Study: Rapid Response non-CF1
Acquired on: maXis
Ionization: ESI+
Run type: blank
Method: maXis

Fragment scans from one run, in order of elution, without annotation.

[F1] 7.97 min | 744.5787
pk 98.988 140
pk 124.997 106
pk 184.073 1000
pk 185.076 153
pk 306.279 108
pk 308.291 103
pk 329.098 104
pk 605.539 117
pk 617.515 95
pk 728.965 143

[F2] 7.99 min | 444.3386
pk 107.969 624
pk 154.930 1000
pk 195.061 822
pk 224.238 644
pk 243.124 654
pk 248.202 654
pk 267.043 633
pk 348.162 604
pk 408.136 574
pk 444.341 871

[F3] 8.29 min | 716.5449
pk 87.042 146
pk 89.061 156
pk 133.082 259
pk 152.945 141
pk 177.112 143
pk 184.073 1000
pk 306.283 330
pk 432.083 143
pk 576.512 183
pk 577.551 263

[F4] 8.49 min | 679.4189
pk 184.074 57
pk 267.122 46
pk 415.172 24
pk 495.264 43
pk 529.299 29
pk 546.308 28
pk 551.325 39
pk 607.380 58
pk 663.449 36
pk 679.419 1000

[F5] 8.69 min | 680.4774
pk 152.083 158
pk 184.072 1000
pk 495.260 415
pk 496.271 225
pk 551.327 620
pk 552.324 174
pk 607.387 364
pk 608.395 202
pk 663.455 306
pk 678.458 169

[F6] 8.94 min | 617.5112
pk 85.097 98
pk 95.078 105
pk 125.028 87
pk 232.063 118
pk 245.121 84
pk 254.103 84
pk 280.951 87
pk 284.258 156
pk 578.531 88
pk 617.512 1000

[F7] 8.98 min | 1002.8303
pk 178.120 263
pk 221.174 707
pk 236.159 509
pk 250.176 1000
pk 251.181 365
pk 266.175 428
pk 362.304 313
pk 408.308 570
pk 617.511 725
pk 618.516 430

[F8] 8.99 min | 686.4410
pk 124.997 196
pk 184.074 1000
pk 186.140 174
pk 211.098 182
pk 237.218 177
pk 254.157 249
pk 348.211 177
pk 620.521 185
pk 683.567 198
pk 686.438 930

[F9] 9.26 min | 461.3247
pk 112.079 99
pk 139.030 91
pk 165.085 81
pk 184.106 99
pk 215.123 85
pk 240.244 93
pk 292.194 101
pk 327.292 90
pk 402.228 91
pk 461.327 1000

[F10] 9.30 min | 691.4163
pk 88.000 101
pk 184.072 1000
pk 191.117 113
pk 222.969 111
pk 441.348 109
pk 550.610 104
pk 551.520 199
pk 552.532 123
pk 649.472 111
pk 691.416 243

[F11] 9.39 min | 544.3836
pk 133.063 284
pk 183.060 243
pk 185.080 170
pk 189.054 188
pk 207.066 472
pk 208.071 192
pk 225.077 1000
pk 226.080 304
pk 263.127 228
pk 283.266 248

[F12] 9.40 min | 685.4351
pk 89.057 60
pk 179.121 63
pk 184.070 126
pk 496.272 74
pk 497.262 69
pk 530.932 76
pk 552.333 67
pk 617.518 67
pk 665.456 84
pk 685.432 1000

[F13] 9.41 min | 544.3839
pk 137.058 174
pk 161.058 194
pk 179.067 253
pk 181.076 178
pk 185.080 421
pk 189.054 223
pk 207.064 581
pk 225.075 1000
pk 283.266 176
pk 371.253 198

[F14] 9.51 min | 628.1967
pk 223.062 715
pk 297.082 319
pk 299.064 244
pk 355.069 642
pk 356.071 403
pk 357.073 226
pk 371.102 1000
pk 372.103 290
pk 429.089 328
pk 446.122 219

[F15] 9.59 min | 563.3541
pk 179.068 461
pk 197.080 396
pk 198.082 447
pk 239.086 217
pk 391.207 341
pk 448.269 254
pk 451.233 370
pk 560.398 251
pk 561.389 228
pk 563.356 1000

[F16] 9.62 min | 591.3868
pk 109.100 77
pk 111.071 84
pk 153.046 76
pk 247.214 90
pk 269.107 83
pk 352.131 74
pk 479.260 391
pk 480.263 87
pk 588.553 115
pk 591.387 1000

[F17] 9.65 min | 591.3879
pk 124.085 102
pk 127.037 102
pk 284.106 105
pk 310.306 244
pk 367.135 106
pk 461.249 127
pk 479.263 365
pk 480.269 121
pk 589.384 101
pk 591.387 1000

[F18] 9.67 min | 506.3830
pk 116.068 72
pk 123.020 57
pk 163.074 56
pk 249.115 73
pk 253.150 79
pk 254.246 1000
pk 255.251 171
pk 280.192 55
pk 481.455 55
pk 506.380 282

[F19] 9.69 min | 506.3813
pk 97.107 100
pk 129.054 110
pk 133.085 92
pk 251.161 94
pk 254.245 1000
pk 255.252 242
pk 256.256 121
pk 324.950 92
pk 377.220 97
pk 506.387 327

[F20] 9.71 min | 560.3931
pk 151.073 150
pk 197.079 213
pk 236.129 194
pk 254.137 272
pk 388.244 155
pk 448.269 205
pk 500.371 430
pk 501.377 136
pk 558.374 139
pk 560.391 1000

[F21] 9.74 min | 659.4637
pk 201.091 163
pk 303.927 174
pk 353.209 201
pk 382.284 163
pk 495.251 190
pk 547.355 317
pk 577.454 233
pk 599.444 294
pk 657.187 242
pk 659.457 1000

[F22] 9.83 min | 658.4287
pk 246.145 87
pk 274.142 221
pk 292.154 362
pk 293.158 153
pk 310.168 153
pk 486.290 107
pk 546.302 85
pk 598.404 235
pk 599.416 120
pk 658.426 1000

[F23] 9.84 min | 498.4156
pk 86.097 109
pk 87.042 104
pk 110.078 91
pk 241.215 145
pk 244.263 281
pk 245.261 129
pk 254.246 1000
pk 255.249 143
pk 272.259 162
pk 401.808 91

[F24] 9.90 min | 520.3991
pk 203.894 37
pk 254.247 1000
pk 254.292 60
pk 254.944 40
pk 255.251 259
pk 267.156 68
pk 282.284 45
pk 331.216 37
pk 481.289 42
pk 520.397 522

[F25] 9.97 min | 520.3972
pk 92.109 23
pk 254.081 24
pk 254.247 1000
pk 255.252 175
pk 256.257 37
pk 267.156 68
pk 282.277 29
pk 520.396 360

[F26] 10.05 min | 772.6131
pk 82.064 91
pk 104.104 88
pk 133.084 121
pk 164.005 128
pk 164.930 92
pk 184.072 1000
pk 185.076 156
pk 233.188 86
pk 361.278 120
pk 770.587 150

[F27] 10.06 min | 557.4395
pk 102.056 163
pk 141.126 143
pk 218.139 136
pk 270.274 138
pk 285.810 167
pk 311.297 232
pk 330.297 469
pk 331.304 154
pk 555.359 210
pk 557.440 1000

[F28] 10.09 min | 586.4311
pk 139.074 312
pk 163.075 324
pk 181.049 557
pk 207.064 375
pk 213.074 1000
pk 229.068 312
pk 235.058 403
pk 253.070 573
pk 254.070 275
pk 269.134 364

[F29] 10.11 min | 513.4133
pk 101.066 60
pk 142.937 130
pk 145.097 66
pk 210.247 61
pk 265.123 75
pk 268.262 273
pk 273.261 105
pk 497.364 71
pk 505.720 61
pk 513.412 1000

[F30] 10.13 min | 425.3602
pk 95.080 118
pk 118.088 101
pk 135.007 110
pk 149.063 112
pk 184.884 105
pk 185.013 143
pk 238.098 94
pk 246.155 89
pk 274.992 105
pk 425.361 1000

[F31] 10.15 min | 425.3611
pk 101.064 56
pk 140.070 80
pk 176.064 52
pk 185.098 85
pk 205.159 61
pk 303.342 60
pk 334.222 55
pk 383.323 53
pk 423.676 61
pk 425.360 1000

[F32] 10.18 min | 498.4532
pk 125.095 153
pk 215.126 224
pk 254.283 424
pk 255.290 194
pk 272.295 1000
pk 273.299 239
pk 300.214 186
pk 424.380 146
pk 480.438 163
pk 498.451 195

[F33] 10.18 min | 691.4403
pk 205.086 105
pk 251.093 316
pk 252.093 135
pk 269.103 104
pk 631.417 253
pk 632.418 100
pk 633.429 100
pk 688.476 188
pk 689.479 116
pk 691.438 1000

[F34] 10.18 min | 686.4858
pk 205.085 130
pk 223.094 128
pk 233.079 283
pk 251.091 1000
pk 252.096 322
pk 269.104 361
pk 270.106 111
pk 307.149 120
pk 308.146 222
pk 325.166 306

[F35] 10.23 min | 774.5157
pk 101.066 171
pk 125.000 188
pk 184.073 1000
pk 277.110 122
pk 339.293 128
pk 385.274 241
pk 714.497 155
pk 715.490 117
pk 772.498 171
pk 774.515 493

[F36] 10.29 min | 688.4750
pk 205.085 166
pk 233.079 380
pk 251.092 941
pk 262.148 278
pk 269.101 432
pk 308.148 194
pk 325.164 302
pk 631.423 183
pk 686.457 248
pk 688.477 1000

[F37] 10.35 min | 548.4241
pk 124.090 185
pk 190.038 162
pk 219.180 215
pk 248.243 176
pk 269.260 154
pk 282.277 1000
pk 285.255 157
pk 289.140 162
pk 426.351 176
pk 548.426 656

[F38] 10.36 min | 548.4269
pk 107.068 141
pk 133.080 145
pk 254.258 237
pk 282.276 1000
pk 283.283 406
pk 296.182 172
pk 296.288 147
pk 359.032 161
pk 546.465 172
pk 548.427 542

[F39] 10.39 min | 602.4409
pk 161.059 67
pk 179.070 134
pk 181.086 116
pk 207.066 193
pk 209.083 66
pk 225.075 1000
pk 281.138 95
pk 490.308 196
pk 545.377 176
pk 602.438 399

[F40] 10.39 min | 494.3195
pk 95.987 127
pk 101.096 143
pk 189.023 133
pk 253.044 422
pk 272.225 269
pk 309.104 1000
pk 311.108 127
pk 365.167 519
pk 366.178 139
pk 412.231 139

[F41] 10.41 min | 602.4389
pk 161.058 151
pk 179.068 436
pk 207.063 256
pk 225.075 1000
pk 267.087 137
pk 281.138 260
pk 299.153 168
pk 490.308 184
pk 494.288 142
pk 602.441 806

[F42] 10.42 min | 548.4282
pk 124.087 187
pk 129.072 173
pk 142.939 177
pk 281.301 161
pk 282.279 1000
pk 283.280 144
pk 296.291 245
pk 309.112 144
pk 379.265 151
pk 548.429 357

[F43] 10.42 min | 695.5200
pk 246.145 134
pk 256.131 167
pk 274.143 171
pk 292.151 168
pk 302.141 200
pk 320.150 1000
pk 321.153 285
pk 338.168 141
pk 377.211 137
pk 395.231 145

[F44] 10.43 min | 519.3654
pk 182.047 43
pk 183.055 36
pk 190.897 54
pk 295.115 130
pk 296.122 33
pk 407.240 577
pk 407.307 40
pk 408.242 88
pk 408.282 41
pk 519.365 1000

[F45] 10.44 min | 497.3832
pk 108.089 164
pk 109.063 377
pk 153.053 211
pk 181.048 1000
pk 183.050 145
pk 255.241 151
pk 270.284 437
pk 283.265 156
pk 325.821 149
pk 336.795 175

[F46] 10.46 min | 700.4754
pk 216.915 66
pk 228.143 99
pk 320.149 231
pk 321.153 62
pk 337.272 71
pk 338.279 65
pk 339.291 66
pk 640.456 175
pk 641.462 65
pk 700.477 1000

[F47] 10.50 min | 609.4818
pk 121.061 185
pk 174.126 245
pk 204.137 1000
pk 221.224 98
pk 248.132 233
pk 250.145 127
pk 266.137 106
pk 276.124 991
pk 277.129 156
pk 282.319 123

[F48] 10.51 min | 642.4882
pk 87.054 132
pk 117.958 123
pk 137.131 136
pk 181.052 118
pk 193.073 125
pk 209.083 156
pk 253.071 1000
pk 271.081 307
pk 303.109 127
pk 522.151 136

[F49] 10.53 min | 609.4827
pk 174.126 311
pk 175.108 151
pk 202.124 241
pk 204.137 1000
pk 205.139 150
pk 248.127 258
pk 249.127 131
pk 276.124 911
pk 277.127 192
pk 282.314 122

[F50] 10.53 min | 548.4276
pk 264.796 113
pk 272.298 113
pk 282.278 1000
pk 282.315 144
pk 283.281 247
pk 296.294 144
pk 322.197 111
pk 329.289 121
pk 519.066 105
pk 548.429 390

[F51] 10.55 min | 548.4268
pk 119.083 125
pk 184.894 132
pk 207.137 129
pk 254.236 139
pk 266.196 134
pk 282.279 1000
pk 283.281 396
pk 284.259 130
pk 545.416 160
pk 548.429 542

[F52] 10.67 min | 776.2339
pk 184.073 321
pk 297.082 509
pk 299.063 556
pk 355.072 1000
pk 356.073 544
pk 357.069 541
pk 371.101 976
pk 373.093 273
pk 429.090 292
pk 445.125 271

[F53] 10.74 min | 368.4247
pk 79.054 89
pk 95.082 93
pk 109.100 139
pk 121.105 100
pk 124.088 100
pk 213.116 87
pk 221.165 84
pk 235.156 91
pk 366.431 89
pk 368.422 1000

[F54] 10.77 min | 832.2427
pk 176.106 197
pk 221.079 289
pk 299.059 476
pk 355.068 1000
pk 356.075 214
pk 359.023 200
pk 415.037 346
pk 429.083 270
pk 431.090 262
pk 829.582 214

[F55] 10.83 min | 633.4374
pk 135.003 126
pk 153.081 120
pk 179.068 118
pk 195.062 120
pk 223.060 114
pk 227.199 118
pk 241.069 226
pk 409.179 126
pk 522.306 128
pk 633.433 1000

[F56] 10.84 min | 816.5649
pk 87.043 412
pk 216.924 366
pk 259.100 569
pk 283.120 472
pk 293.168 356
pk 323.116 1000
pk 361.181 431
pk 813.566 370
pk 814.570 616
pk 816.565 843

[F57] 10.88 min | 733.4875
pk 184.072 454
pk 238.083 179
pk 279.085 284
pk 280.087 171
pk 561.333 126
pk 591.501 147
pk 617.511 147
pk 729.512 121
pk 731.529 176
pk 733.485 1000

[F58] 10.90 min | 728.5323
pk 184.071 239
pk 203.128 224
pk 207.098 265
pk 246.151 214
pk 261.076 263
pk 279.085 1000
pk 280.092 477
pk 297.097 470
pk 353.160 801
pk 685.420 244

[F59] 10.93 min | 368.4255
pk 114.089 57
pk 144.135 85
pk 162.998 102
pk 186.124 99
pk 213.120 81
pk 249.087 61
pk 298.082 91
pk 324.327 139
pk 325.324 115
pk 368.428 1000

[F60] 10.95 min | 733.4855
pk 184.072 274
pk 215.074 90
pk 279.085 240
pk 297.095 125
pk 617.511 99
pk 622.367 74
pk 673.466 169
pk 674.470 67
pk 731.522 68
pk 733.485 1000
